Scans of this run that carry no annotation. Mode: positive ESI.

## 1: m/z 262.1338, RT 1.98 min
mz:262.1331 int:100
mz:243.1893 int:63
mz:240.9994 int:51
mz:222.7675 int:8
mz:166.0108 int:8
mz:153.0918 int:56

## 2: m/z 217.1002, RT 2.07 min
mz:201.1184 int:25
mz:197.9957 int:22
mz:195.9340 int:21
mz:183.1036 int:21
mz:173.1003 int:15
mz:166.0953 int:21
mz:159.1120 int:31
mz:153.0943 int:22
mz:145.0900 int:27
mz:144.0802 int:100
mz:125.9897 int:27
mz:83.0495 int:28

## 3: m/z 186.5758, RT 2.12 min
mz:185.0222 int:14
mz:184.0760 int:19
mz:178.0709 int:21
mz:176.0347 int:18
mz:175.0682 int:100
mz:174.0458 int:17
mz:169.0831 int:15
mz:166.0635 int:67
mz:165.0441 int:21
mz:157.9907 int:14
mz:157.0580 int:16
mz:157.0003 int:12
mz:156.0452 int:27
mz:151.0449 int:37
mz:125.9674 int:10
mz:115.1014 int:20
mz:84.0489 int:24
mz:83.0831 int:13

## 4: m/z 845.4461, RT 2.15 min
mz:719.6058 int:20
mz:715.1918 int:20
mz:670.0637 int:25
mz:616.4851 int:26
mz:573.3042 int:20
mz:572.3163 int:21
mz:571.2894 int:41
mz:408.9839 int:23
mz:339.1290 int:20
mz:327.1389 int:22
mz:298.1459 int:28
mz:297.1412 int:100
mz:276.1644 int:35
mz:276.1181 int:27
mz:275.1628 int:27
mz:274.0772 int:21
mz:231.0619 int:25
mz:170.1989 int:24

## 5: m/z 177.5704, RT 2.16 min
mz:170.0874 int:86
mz:166.0594 int:100
mz:158.9566 int:62
mz:141.9580 int:71
mz:124.0072 int:71
mz:116.9750 int:39
mz:112.9616 int:72
mz:97.9621 int:53

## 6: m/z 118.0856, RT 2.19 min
mz:118.4871 int:14
mz:118.0846 int:100
mz:117.9669 int:26
mz:116.9686 int:21

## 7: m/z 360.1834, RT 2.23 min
mz:352.2535 int:22
mz:349.2379 int:54
mz:349.1302 int:25
mz:344.1603 int:20
mz:334.0927 int:23
mz:331.2103 int:40
mz:297.9075 int:16
mz:266.8169 int:18
mz:258.1631 int:19
mz:247.1612 int:19
mz:245.0437 int:19
mz:183.1011 int:22
mz:167.0685 int:22
mz:164.0751 int:24
mz:163.0747 int:100
mz:145.0875 int:29
mz:117.0612 int:24
mz:105.0355 int:33

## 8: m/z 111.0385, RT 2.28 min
mz:111.0409 int:30
mz:99.0132 int:100
mz:97.0239 int:78
mz:96.0084 int:34
mz:92.9919 int:76
mz:87.0032 int:44

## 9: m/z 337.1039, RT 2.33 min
mz:337.0993 int:100
mz:335.0705 int:31
mz:319.9296 int:24
mz:319.2828 int:48
mz:297.2077 int:27
mz:292.8509 int:13
mz:291.0676 int:17
mz:247.1610 int:21
mz:218.8800 int:39
mz:211.2366 int:10
mz:197.0459 int:23

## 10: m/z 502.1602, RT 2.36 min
mz:502.1613 int:100
mz:468.1749 int:21
mz:463.1003 int:14
mz:456.0602 int:13
mz:407.1008 int:16
mz:375.0102 int:19
mz:317.0773 int:13
mz:307.2573 int:17
mz:305.2500 int:23
mz:301.1137 int:11
mz:301.0844 int:17
mz:283.1120 int:11
mz:257.0590 int:12
mz:238.1932 int:12
mz:235.0558 int:20
mz:211.0951 int:20
mz:187.0905 int:17
mz:182.9800 int:14

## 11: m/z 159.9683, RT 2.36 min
mz:159.9672 int:100
mz:141.9629 int:37
mz:131.9767 int:38
mz:97.9678 int:31
mz:90.9729 int:26

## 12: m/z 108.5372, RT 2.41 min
mz:99.0136 int:26
mz:98.5111 int:100
mz:97.5121 int:27
mz:89.5037 int:27

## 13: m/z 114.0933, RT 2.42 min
mz:114.0934 int:100
mz:97.0259 int:27

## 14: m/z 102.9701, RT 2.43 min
mz:99.9336 int:7
mz:97.0278 int:100
mz:88.0231 int:45

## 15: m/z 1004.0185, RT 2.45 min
mz:951.5373 int:16
mz:944.9970 int:25
mz:943.9877 int:100
mz:927.0339 int:15
mz:923.0012 int:19
mz:918.1579 int:24
mz:916.8392 int:15
mz:879.8702 int:26
mz:647.1938 int:14
mz:619.9006 int:19
mz:608.9125 int:17
mz:593.1373 int:18
mz:590.0090 int:14
mz:574.8492 int:24
mz:519.9792 int:24
mz:353.8219 int:25
mz:324.9807 int:24
mz:249.0773 int:21

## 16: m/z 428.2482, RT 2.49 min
mz:428.2513 int:12
mz:421.2069 int:7
mz:413.2367 int:15
mz:412.2231 int:29
mz:411.2839 int:10
mz:411.2221 int:100
mz:402.0426 int:7
mz:383.0443 int:7
mz:312.0776 int:6
mz:277.9876 int:6
mz:269.2053 int:7
mz:261.1308 int:7
mz:199.1077 int:8
mz:195.1167 int:6
mz:159.0944 int:7
mz:133.0839 int:12
mz:129.0537 int:7
mz:111.0470 int:14

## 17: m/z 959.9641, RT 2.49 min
mz:959.9564 int:100
mz:945.1215 int:60
mz:902.3362 int:58
mz:902.0496 int:66
mz:902.0078 int:71
mz:854.7319 int:71
mz:815.7651 int:66
mz:786.4800 int:64
mz:766.4667 int:81
mz:745.1370 int:57
mz:695.9924 int:58
mz:655.7685 int:57
mz:581.9151 int:61
mz:481.2023 int:90
mz:409.1890 int:82
mz:336.7901 int:78
mz:309.8516 int:68
mz:130.9510 int:66

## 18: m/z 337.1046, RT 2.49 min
mz:337.1003 int:100
mz:335.1541 int:29
mz:331.2207 int:33
mz:321.2821 int:40
mz:321.0826 int:28
mz:319.9900 int:44
mz:317.1621 int:25
mz:310.9619 int:25
mz:303.2976 int:26
mz:296.9130 int:25
mz:293.1672 int:26
mz:283.2022 int:30
mz:250.0414 int:32
mz:205.0874 int:22
mz:175.1148 int:45
mz:173.0611 int:28
mz:151.0962 int:28
mz:116.9729 int:52

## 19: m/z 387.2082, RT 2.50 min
mz:373.2566 int:10
mz:372.2330 int:36
mz:371.2300 int:100
mz:357.1726 int:15
mz:357.0674 int:10
mz:207.1623 int:17
mz:207.1396 int:18
mz:189.1365 int:10
mz:177.1134 int:12
mz:161.1344 int:11
mz:150.1106 int:10
mz:149.0931 int:11
mz:133.0858 int:33
mz:131.0693 int:19
mz:105.0714 int:10
mz:96.0863 int:10
mz:89.0614 int:35
mz:80.9810 int:10

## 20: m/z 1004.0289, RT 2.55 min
mz:959.1314 int:32
mz:945.1398 int:35
mz:945.0004 int:36
mz:943.9961 int:100
mz:889.5966 int:34
mz:858.2284 int:44
mz:768.9012 int:32
mz:621.1533 int:34
mz:616.1693 int:33
mz:579.1562 int:49
mz:535.1790 int:32
mz:519.5439 int:41
mz:509.5650 int:54
mz:387.1521 int:40
mz:378.9855 int:39
mz:284.0928 int:46
mz:269.1400 int:53
mz:209.0809 int:59

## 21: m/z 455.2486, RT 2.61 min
mz:455.2504 int:100
mz:421.1617 int:16
mz:349.2001 int:26
mz:349.1741 int:16
mz:305.1563 int:16
mz:277.0238 int:17
mz:266.1674 int:17
mz:265.1420 int:17
mz:248.9830 int:18
mz:167.1112 int:16
mz:155.0707 int:19
mz:137.0579 int:16
mz:133.0859 int:25
mz:125.0623 int:17
mz:99.0403 int:16
mz:89.0591 int:26
mz:87.0439 int:28
mz:85.9936 int:16

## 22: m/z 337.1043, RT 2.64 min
mz:320.1817 int:55
mz:319.2859 int:85
mz:319.0089 int:77
mz:310.1243 int:8
mz:293.0002 int:35
mz:254.2457 int:95
mz:250.9441 int:41
mz:238.9297 int:20
mz:225.0428 int:47
mz:217.1450 int:42
mz:188.0673 int:100
mz:174.0534 int:72
mz:140.0624 int:47

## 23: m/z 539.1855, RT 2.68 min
mz:539.1868 int:100
mz:535.9838 int:37
mz:518.9955 int:52
mz:504.9934 int:40
mz:482.9479 int:39
mz:449.5159 int:49
mz:378.1808 int:43
mz:331.2241 int:39
mz:325.2600 int:36
mz:325.1668 int:40
mz:318.2072 int:43
mz:310.0369 int:32
mz:297.1664 int:33
mz:262.9341 int:32
mz:229.9149 int:38
mz:219.9870 int:38
mz:185.0805 int:35
mz:154.1216 int:54

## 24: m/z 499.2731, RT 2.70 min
mz:499.2711 int:100
mz:411.2100 int:25
mz:410.1948 int:25
mz:393.2069 int:28
mz:306.1604 int:25
mz:305.1528 int:26
mz:281.1052 int:34
mz:274.1166 int:28
mz:273.1006 int:29
mz:243.1457 int:28
mz:177.1121 int:27
mz:167.0702 int:25
mz:155.0683 int:24
mz:137.0649 int:29
mz:129.0583 int:35
mz:107.0717 int:33
mz:99.0454 int:28
mz:89.0585 int:24

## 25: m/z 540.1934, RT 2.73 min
mz:537.2367 int:100
mz:527.9970 int:97
mz:527.4764 int:89
mz:507.9912 int:68
mz:507.5030 int:85
mz:505.1278 int:65
mz:491.8397 int:80
mz:452.9408 int:80
mz:343.1053 int:66
mz:325.0989 int:68
mz:290.9557 int:61
mz:220.0934 int:70
mz:217.1453 int:66
mz:193.0950 int:86
mz:176.0367 int:79
mz:175.0412 int:63
mz:167.0703 int:93
mz:162.0619 int:69

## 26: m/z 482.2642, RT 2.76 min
mz:482.2628 int:100
mz:480.5187 int:17
mz:441.1344 int:19
mz:433.0716 int:22
mz:408.8390 int:21
mz:326.0564 int:22
mz:319.2293 int:20
mz:315.1084 int:17
mz:307.2256 int:17
mz:304.8261 int:18
mz:285.1927 int:30
mz:283.0917 int:15
mz:251.1143 int:19
mz:239.0835 int:25
mz:235.1104 int:26
mz:219.0152 int:15
mz:120.0871 int:15
mz:115.1119 int:21

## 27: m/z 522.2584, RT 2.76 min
mz:498.4923 int:100
mz:498.0841 int:56
mz:464.1314 int:51
mz:438.0335 int:49
mz:433.9449 int:48
mz:432.0545 int:39
mz:403.9899 int:45
mz:376.9641 int:52
mz:344.8932 int:56
mz:338.1082 int:48
mz:336.8483 int:43
mz:325.1453 int:67
mz:309.1100 int:38
mz:297.9585 int:53
mz:291.1148 int:42
mz:177.0562 int:82
mz:150.9666 int:81
mz:120.0828 int:74

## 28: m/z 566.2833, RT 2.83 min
mz:566.2831 int:100
mz:564.3168 int:14
mz:563.3248 int:13
mz:562.2881 int:13
mz:546.3188 int:11
mz:534.4756 int:11
mz:530.9565 int:11
mz:500.1895 int:13
mz:480.6923 int:12
mz:366.1169 int:12
mz:359.1063 int:12
mz:325.0881 int:11
mz:261.0744 int:14
mz:244.1263 int:12
mz:240.0775 int:13
mz:219.1389 int:11
mz:219.1074 int:21
mz:205.0448 int:12

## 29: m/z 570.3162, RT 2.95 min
mz:570.3168 int:100
mz:549.3345 int:39
mz:532.7765 int:50
mz:501.0479 int:46
mz:498.4881 int:46
mz:492.8762 int:40
mz:370.0910 int:41
mz:297.1733 int:43
mz:291.0675 int:50
mz:272.0700 int:38
mz:267.1258 int:74
mz:250.1105 int:37
mz:250.0728 int:35
mz:249.1089 int:94
mz:199.0657 int:49
mz:181.0515 int:45
mz:170.1134 int:38
mz:89.0635 int:55

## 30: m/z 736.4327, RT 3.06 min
mz:736.4332 int:100
mz:699.3633 int:27
mz:681.1779 int:28
mz:635.0480 int:31
mz:551.1437 int:31
mz:547.2026 int:52
mz:481.2415 int:30
mz:421.0641 int:34
mz:368.8071 int:28
mz:361.0301 int:44
mz:311.0004 int:31
mz:287.1432 int:34
mz:221.1356 int:33
mz:173.0820 int:28
mz:167.0651 int:37
mz:155.0698 int:59
mz:139.0808 int:31
mz:89.0609 int:34

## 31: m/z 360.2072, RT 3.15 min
mz:351.1968 int:59
mz:341.2072 int:62
mz:340.6977 int:35
mz:327.2016 int:45
mz:298.1646 int:38
mz:283.1822 int:37
mz:263.1503 int:37
mz:197.1044 int:43
mz:193.1088 int:40
mz:177.1185 int:42
mz:177.1134 int:44
mz:175.0964 int:60
mz:173.0889 int:45
mz:163.0770 int:88
mz:144.0752 int:77
mz:133.0854 int:100
mz:94.0550 int:42
mz:89.0612 int:47

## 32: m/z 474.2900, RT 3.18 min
mz:468.2489 int:27
mz:465.8021 int:33
mz:457.9218 int:27
mz:457.7609 int:32
mz:457.2579 int:100
mz:443.0035 int:34
mz:414.1586 int:27
mz:413.2368 int:27
mz:393.2154 int:29
mz:338.7049 int:30
mz:305.1773 int:32
mz:239.1476 int:47
mz:228.1344 int:33
mz:199.0968 int:27
mz:177.1332 int:45
mz:133.0866 int:65
mz:131.0740 int:32
mz:89.0763 int:41

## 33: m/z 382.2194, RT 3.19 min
mz:373.2035 int:43
mz:327.1924 int:48
mz:305.1666 int:44
mz:241.1458 int:41
mz:219.1218 int:65
mz:210.1164 int:58
mz:205.1334 int:40
mz:197.1215 int:43
mz:188.1065 int:38
mz:177.1138 int:59
mz:162.0900 int:42
mz:155.0750 int:68
mz:133.0833 int:77
mz:129.0563 int:65
mz:122.0648 int:38
mz:111.0410 int:38
mz:99.0440 int:51
mz:89.0592 int:100

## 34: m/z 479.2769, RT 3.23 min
mz:464.2734 int:47
mz:457.7686 int:36
mz:445.7165 int:36
mz:382.2164 int:36
mz:338.1855 int:39
mz:281.1555 int:58
mz:275.0953 int:38
mz:265.9991 int:40
mz:265.1730 int:42
mz:239.1472 int:38
mz:226.0941 int:37
mz:187.1092 int:43
mz:181.0517 int:38
mz:136.0778 int:36
mz:133.0876 int:100
mz:129.0562 int:47
mz:107.0507 int:42
mz:89.0615 int:73

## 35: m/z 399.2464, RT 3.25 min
mz:382.2109 int:100
mz:371.2319 int:34
mz:370.2253 int:34
mz:329.1873 int:43
mz:263.1506 int:36
mz:247.0737 int:33
mz:230.1052 int:33
mz:221.1358 int:52
mz:199.1220 int:44
mz:188.1031 int:40
mz:177.1120 int:60
mz:134.0885 int:35
mz:133.0884 int:72
mz:122.0647 int:37
mz:111.0430 int:34
mz:102.0694 int:36
mz:95.0486 int:40
mz:89.0599 int:38

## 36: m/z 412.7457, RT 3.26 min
mz:405.2940 int:23
mz:404.7381 int:21
mz:404.2327 int:34
mz:371.2292 int:23
mz:307.1772 int:35
mz:285.1575 int:37
mz:263.1466 int:23
mz:252.1268 int:20
mz:250.1359 int:23
mz:241.1364 int:35
mz:208.1021 int:21
mz:197.1067 int:23
mz:185.1132 int:21
mz:163.0911 int:21
mz:134.0916 int:26
mz:133.0863 int:100
mz:99.0445 int:31
mz:89.0612 int:50

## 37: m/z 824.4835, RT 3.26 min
mz:824.4821 int:100
mz:808.5059 int:13
mz:807.4561 int:19
mz:759.5924 int:11
mz:548.9436 int:14
mz:401.1267 int:12
mz:331.1088 int:11
mz:271.1006 int:11
mz:220.0257 int:14
mz:217.1113 int:12
mz:207.0710 int:12
mz:195.0725 int:11
mz:173.0833 int:13
mz:171.0638 int:14
mz:135.0917 int:12
mz:133.0878 int:33
mz:129.0562 int:11
mz:111.0418 int:13

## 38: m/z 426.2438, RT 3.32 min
mz:426.2445 int:49
mz:407.7708 int:20
mz:406.7450 int:50
mz:404.7297 int:37
mz:254.1464 int:21
mz:241.1302 int:24
mz:240.1483 int:20
mz:232.1285 int:22
mz:219.1153 int:20
mz:199.1022 int:21
mz:187.0765 int:22
mz:183.0660 int:21
mz:177.1096 int:31
mz:166.0889 int:25
mz:155.0951 int:22
mz:133.0854 int:100
mz:112.0465 int:41
mz:89.0584 int:83

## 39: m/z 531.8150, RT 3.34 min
mz:523.8058 int:100
mz:523.3064 int:47
mz:507.4940 int:52
mz:504.3239 int:46
mz:489.1541 int:46
mz:455.8605 int:48
mz:432.5136 int:64
mz:351.1757 int:47
mz:327.2050 int:63
mz:316.1681 int:47
mz:287.1467 int:49
mz:272.1488 int:46
mz:199.0881 int:50
mz:196.9789 int:49
mz:188.0866 int:50
mz:134.0630 int:58
mz:109.0265 int:46
mz:89.0605 int:48

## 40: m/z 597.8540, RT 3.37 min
mz:597.8506 int:37
mz:590.3516 int:42
mz:589.8373 int:65
mz:589.3381 int:82
mz:564.3547 int:30
mz:437.2353 int:46
mz:375.1996 int:32
mz:327.1979 int:45
mz:324.6976 int:29
mz:304.0771 int:31
mz:283.1742 int:40
mz:261.1269 int:31
mz:221.1800 int:33
mz:208.1306 int:34
mz:195.1214 int:31
mz:133.0868 int:100
mz:89.0741 int:29
mz:89.0603 int:78

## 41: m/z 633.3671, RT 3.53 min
mz:633.3588 int:100
mz:631.3812 int:41
mz:630.8959 int:38
mz:622.3418 int:51
mz:481.2720 int:41
mz:393.2011 int:38
mz:371.2200 int:41
mz:305.1444 int:46
mz:300.7445 int:42
mz:281.1552 int:43
mz:255.0453 int:46
mz:243.1271 int:37
mz:221.1385 int:71
mz:200.0991 int:41
mz:167.0907 int:47
mz:157.0923 int:37
mz:133.0882 int:71
mz:95.0504 int:39

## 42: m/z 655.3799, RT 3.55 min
mz:655.3790 int:100
mz:653.3765 int:65
mz:652.8727 int:51
mz:650.3417 int:53
mz:607.3043 int:53
mz:553.3206 int:46
mz:449.2632 int:65
mz:371.2332 int:67
mz:331.1787 int:67
mz:283.1775 int:48
mz:210.1198 int:54
mz:199.0881 int:43
mz:166.0927 int:53
mz:162.0871 int:46
mz:155.0732 int:54
mz:133.1147 int:53
mz:133.0843 int:88
mz:89.0606 int:61

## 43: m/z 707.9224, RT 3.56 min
mz:707.9262 int:100
mz:699.9062 int:47
mz:699.4142 int:45
mz:697.3808 int:30
mz:438.2433 int:31
mz:437.2326 int:37
mz:375.2023 int:55
mz:344.2266 int:41
mz:316.1963 int:31
mz:287.1480 int:42
mz:283.1754 int:35
mz:181.0458 int:34
mz:177.1134 int:81
mz:155.0714 int:34
mz:133.0860 int:67
mz:111.0471 int:29
mz:89.0616 int:49
mz:87.0439 int:39

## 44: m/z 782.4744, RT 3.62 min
mz:782.4672 int:48
mz:775.4688 int:59
mz:774.9637 int:66
mz:774.4685 int:60
mz:773.9714 int:100
mz:710.3842 int:24
mz:419.2238 int:36
mz:344.2223 int:30
mz:327.2054 int:28
mz:283.1703 int:36
mz:221.1351 int:33
mz:195.1225 int:26
mz:184.0519 int:23
mz:178.1108 int:30
mz:177.1093 int:53
mz:133.0863 int:96
mz:131.0694 int:47
mz:123.0462 int:26

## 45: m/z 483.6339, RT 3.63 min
mz:481.2791 int:23
mz:479.3035 int:20
mz:474.2738 int:18
mz:419.2256 int:22
mz:416.2609 int:20
mz:415.2617 int:30
mz:379.8611 int:20
mz:372.2361 int:21
mz:371.2214 int:20
mz:261.1357 int:22
mz:243.1220 int:46
mz:222.1332 int:20
mz:177.1156 int:39
mz:155.0716 int:37
mz:141.0785 int:23
mz:133.0874 int:100
mz:131.0677 int:24
mz:89.0580 int:66

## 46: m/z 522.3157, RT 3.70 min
mz:516.6302 int:32
mz:459.2782 int:38
mz:371.2291 int:44
mz:335.9847 int:29
mz:327.2174 int:30
mz:254.1412 int:40
mz:206.1110 int:34
mz:201.1080 int:30
mz:177.1131 int:62
mz:175.0902 int:32
mz:151.0950 int:32
mz:146.0949 int:30
mz:145.9292 int:38
mz:134.0954 int:33
mz:133.0871 int:100
mz:131.0740 int:31
mz:89.0592 int:80
mz:84.9114 int:29

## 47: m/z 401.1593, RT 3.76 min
mz:383.1458 int:77
mz:368.0974 int:49
mz:351.1207 int:46
mz:319.0858 int:61
mz:310.8777 int:46
mz:291.1285 int:57
mz:285.0619 int:63
mz:277.0802 int:46
mz:271.1756 int:57
mz:268.0779 int:56
mz:225.1832 int:67
mz:177.1753 int:47
mz:167.0814 int:51
mz:163.1570 int:79
mz:163.1239 int:57
mz:145.0497 int:100
mz:117.0524 int:51
mz:85.0304 int:73

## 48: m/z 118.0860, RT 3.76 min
mz:118.0869 int:100
mz:101.0256 int:12

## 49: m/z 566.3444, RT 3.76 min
mz:551.8113 int:58
mz:545.9524 int:49
mz:416.2482 int:54
mz:394.2089 int:65
mz:371.2330 int:73
mz:333.1990 int:59
mz:327.2073 int:49
mz:294.1756 int:54
mz:281.1385 int:50
mz:265.1728 int:50
mz:265.1436 int:51
mz:199.1246 int:49
mz:177.1068 int:56
mz:155.0955 int:54
mz:133.0858 int:100
mz:122.0668 int:63
mz:91.0619 int:50
mz:89.0624 int:52

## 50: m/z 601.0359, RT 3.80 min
mz:597.0091 int:86
mz:596.6550 int:46
mz:596.0352 int:43
mz:589.6606 int:43
mz:584.0223 int:42
mz:449.1996 int:44
mz:431.2159 int:42
mz:384.2392 int:52
mz:363.8757 int:50
mz:327.2028 int:48
mz:307.1732 int:42
mz:239.1479 int:43
mz:197.1125 int:42
mz:177.1125 int:99
mz:135.0706 int:54
mz:133.0872 int:84
mz:123.0768 int:46
mz:89.0575 int:100

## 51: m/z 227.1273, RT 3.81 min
mz:227.1303 int:100
mz:210.1715 int:31
mz:209.1152 int:26
mz:208.1504 int:35
mz:206.0306 int:25
mz:197.9563 int:23
mz:191.1467 int:19
mz:187.0382 int:24
mz:181.1156 int:20
mz:163.1138 int:28
mz:145.0967 int:28
mz:135.1191 int:27
mz:121.1044 int:33
mz:105.0346 int:25

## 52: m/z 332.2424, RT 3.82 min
mz:332.2418 int:100
mz:300.2619 int:23
mz:299.1400 int:27
mz:280.1061 int:20
mz:256.0716 int:22
mz:255.1626 int:21
mz:209.1181 int:31
mz:189.0938 int:21
mz:151.0643 int:22
mz:150.0594 int:25
mz:149.0589 int:80
mz:145.0478 int:49
mz:127.0741 int:39
mz:125.0586 int:28
mz:111.1203 int:33
mz:107.0737 int:21
mz:107.0511 int:27
mz:105.0322 int:21

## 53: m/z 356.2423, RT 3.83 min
mz:348.1756 int:46
mz:322.1805 int:42
mz:319.1795 int:52
mz:309.9984 int:41
mz:281.0717 int:46
mz:277.0602 int:39
mz:268.1587 int:100
mz:258.0956 int:39
mz:220.9256 int:39
mz:219.8426 int:46
mz:193.1225 int:54
mz:184.0727 int:75
mz:175.1428 int:50
mz:167.1395 int:43
mz:149.1320 int:74
mz:107.1025 int:46
mz:104.1097 int:39
mz:86.0627 int:48

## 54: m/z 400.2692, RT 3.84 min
mz:400.2710 int:100
mz:386.2296 int:7
mz:349.2375 int:9
mz:343.1973 int:7
mz:275.0786 int:6
mz:197.1556 int:11
mz:194.9335 int:6
mz:193.1568 int:7
mz:184.0787 int:8
mz:179.1414 int:7
mz:177.1250 int:7
mz:169.0856 int:7
mz:161.1294 int:9
mz:149.1299 int:9
mz:137.0184 int:8
mz:135.1216 int:8
mz:131.0670 int:7
mz:85.0414 int:7

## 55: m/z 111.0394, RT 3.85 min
mz:99.0136 int:100
mz:97.0239 int:30
mz:96.0064 int:39
mz:88.0203 int:95
mz:74.9733 int:78

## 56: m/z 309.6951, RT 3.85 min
mz:308.1603 int:43
mz:293.2136 int:48
mz:287.9490 int:59
mz:275.1313 int:48
mz:233.2032 int:47
mz:221.1826 int:45
mz:211.1730 int:48
mz:185.1347 int:61
mz:181.1559 int:53
mz:177.1171 int:48
mz:165.1257 int:48
mz:165.0567 int:53
mz:162.0265 int:43
mz:161.1294 int:51
mz:144.0142 int:44
mz:109.0971 int:53
mz:101.0635 int:43
mz:99.0789 int:100

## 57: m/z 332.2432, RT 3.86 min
mz:330.6963 int:38
mz:320.9330 int:41
mz:313.1144 int:26
mz:298.0891 int:40
mz:295.1891 int:26
mz:281.9358 int:44
mz:278.1832 int:47
mz:266.9107 int:38
mz:263.1535 int:28
mz:220.9287 int:43
mz:214.1240 int:29
mz:209.1384 int:38
mz:209.0033 int:32
mz:184.0760 int:45
mz:163.1087 int:38
mz:150.0692 int:38
mz:149.0591 int:100
mz:137.0510 int:35

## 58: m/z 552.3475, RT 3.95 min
mz:547.0306 int:38
mz:546.6588 int:36
mz:542.9838 int:28
mz:483.8136 int:32
mz:455.1859 int:32
mz:451.8626 int:32
mz:437.2560 int:30
mz:331.1447 int:30
mz:277.1398 int:28
mz:244.1636 int:40
mz:200.1273 int:30
mz:187.1145 int:30
mz:177.1171 int:32
mz:164.1004 int:30
mz:155.1005 int:31
mz:134.0861 int:28
mz:133.0843 int:100
mz:124.0780 int:37

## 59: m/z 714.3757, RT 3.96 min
mz:714.3701 int:100
mz:706.6693 int:54
mz:558.1104 int:40
mz:527.1526 int:39
mz:469.7679 int:33
mz:438.2379 int:39
mz:361.1891 int:44
mz:353.2689 int:36
mz:340.8961 int:43
mz:241.0828 int:33
mz:187.0712 int:40
mz:186.0800 int:45
mz:184.0748 int:58
mz:177.0511 int:46
mz:133.0890 int:40
mz:131.0739 int:43
mz:107.0841 int:37
mz:104.1049 int:34

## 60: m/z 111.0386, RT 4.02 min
mz:99.8880 int:35
mz:96.0084 int:91
mz:88.0279 int:82
mz:87.0013 int:89
mz:79.0191 int:100

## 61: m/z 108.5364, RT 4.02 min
mz:99.5307 int:48
mz:98.5110 int:100
mz:96.0123 int:52

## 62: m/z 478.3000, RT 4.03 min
mz:478.3005 int:64
mz:465.0662 int:11
mz:459.2670 int:12
mz:441.2854 int:12
mz:419.3408 int:11
mz:401.1746 int:11
mz:400.3485 int:11
mz:399.2379 int:13
mz:398.3443 int:15
mz:382.3384 int:22
mz:381.3343 int:32
mz:380.3299 int:100
mz:294.0702 int:11
mz:271.2021 int:12
mz:235.1199 int:12
mz:227.1356 int:15
mz:159.1122 int:14
mz:140.0721 int:10

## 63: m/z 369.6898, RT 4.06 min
mz:369.6953 int:91
mz:361.1928 int:55
mz:360.8000 int:51
mz:311.9374 int:61
mz:269.1305 int:54
mz:265.1795 int:65
mz:210.1604 int:52
mz:191.1406 int:90
mz:184.0717 int:55
mz:182.0401 int:51
mz:181.1600 int:100
mz:171.1132 int:55
mz:162.0199 int:95
mz:140.0673 int:53
mz:127.1124 int:63
mz:114.0906 int:52
mz:104.1058 int:51
mz:99.0810 int:52

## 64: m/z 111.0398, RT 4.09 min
mz:111.0409 int:51
mz:108.5368 int:100
mz:99.5294 int:86
mz:99.0157 int:42
mz:98.8042 int:15
mz:98.6600 int:33
mz:98.5092 int:77
mz:90.5279 int:44
mz:81.7449 int:5

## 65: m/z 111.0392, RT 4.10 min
mz:108.9581 int:41
mz:108.0139 int:10
mz:102.0352 int:62
mz:100.9298 int:11
mz:100.0092 int:50
mz:99.0078 int:99
mz:97.0945 int:26
mz:97.0268 int:98
mz:96.0094 int:55
mz:91.0279 int:61
mz:88.0447 int:17
mz:88.0235 int:100
mz:87.0014 int:38
mz:79.0154 int:46

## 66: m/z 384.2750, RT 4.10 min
mz:384.2711 int:100
mz:382.2612 int:58
mz:355.1060 int:35
mz:351.2133 int:33
mz:331.6988 int:38
mz:330.1546 int:35
mz:315.1922 int:37
mz:306.9230 int:29
mz:301.2967 int:34
mz:280.1731 int:52
mz:240.0962 int:35
mz:195.0670 int:33
mz:165.0927 int:42
mz:151.0768 int:39
mz:140.0674 int:30
mz:121.1090 int:45
mz:109.1034 int:37
mz:85.0268 int:30

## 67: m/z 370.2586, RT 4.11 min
mz:370.2625 int:100
mz:360.6944 int:72
mz:351.1723 int:53
mz:282.1764 int:60
mz:275.0789 int:48
mz:261.2738 int:72
mz:253.1918 int:60
mz:240.1301 int:50
mz:197.1241 int:49
mz:184.0722 int:52
mz:181.1588 int:52
mz:173.0874 int:77
mz:171.1210 int:68
mz:163.0302 int:59
mz:121.1046 int:57
mz:99.0810 int:66
mz:95.0835 int:59
mz:93.0725 int:65

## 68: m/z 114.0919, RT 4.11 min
mz:114.0915 int:100
mz:82.5381 int:39

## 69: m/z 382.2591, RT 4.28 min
mz:382.2553 int:100
mz:380.2089 int:52
mz:359.2309 int:41
mz:331.1848 int:37
mz:323.8816 int:54
mz:323.1665 int:50
mz:307.2818 int:43
mz:305.0556 int:46
mz:227.1834 int:44
mz:222.1628 int:43
mz:201.0312 int:39
mz:184.0680 int:45
mz:161.1320 int:39
mz:159.1121 int:39
mz:144.1002 int:50
mz:117.0740 int:50
mz:93.0667 int:42
mz:85.0268 int:42

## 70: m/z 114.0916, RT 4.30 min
mz:114.0943 int:100
mz:93.0187 int:21

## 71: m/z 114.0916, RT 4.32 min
mz:114.0919 int:100
mz:96.0823 int:16

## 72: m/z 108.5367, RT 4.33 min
mz:97.0278 int:76
mz:91.0562 int:16
mz:91.0297 int:100
mz:90.9463 int:87

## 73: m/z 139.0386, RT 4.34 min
mz:139.0412 int:74
mz:120.9820 int:12
mz:116.9621 int:39
mz:102.9703 int:100
mz:98.9563 int:16
mz:96.0804 int:35
mz:95.0446 int:43
mz:84.9617 int:85
mz:79.0216 int:44

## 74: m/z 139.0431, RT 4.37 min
mz:139.0458 int:49
mz:131.9767 int:31
mz:103.0780 int:29
mz:102.9717 int:32
mz:84.9590 int:100

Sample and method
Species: Homo sapiens
MS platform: maXis
Treatment: personal products resumed
Method: C18 positive ESI, maXis Q-TOF
Time: week 9
Material: skin swab, Armpit
Clinical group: healthy
Dataset: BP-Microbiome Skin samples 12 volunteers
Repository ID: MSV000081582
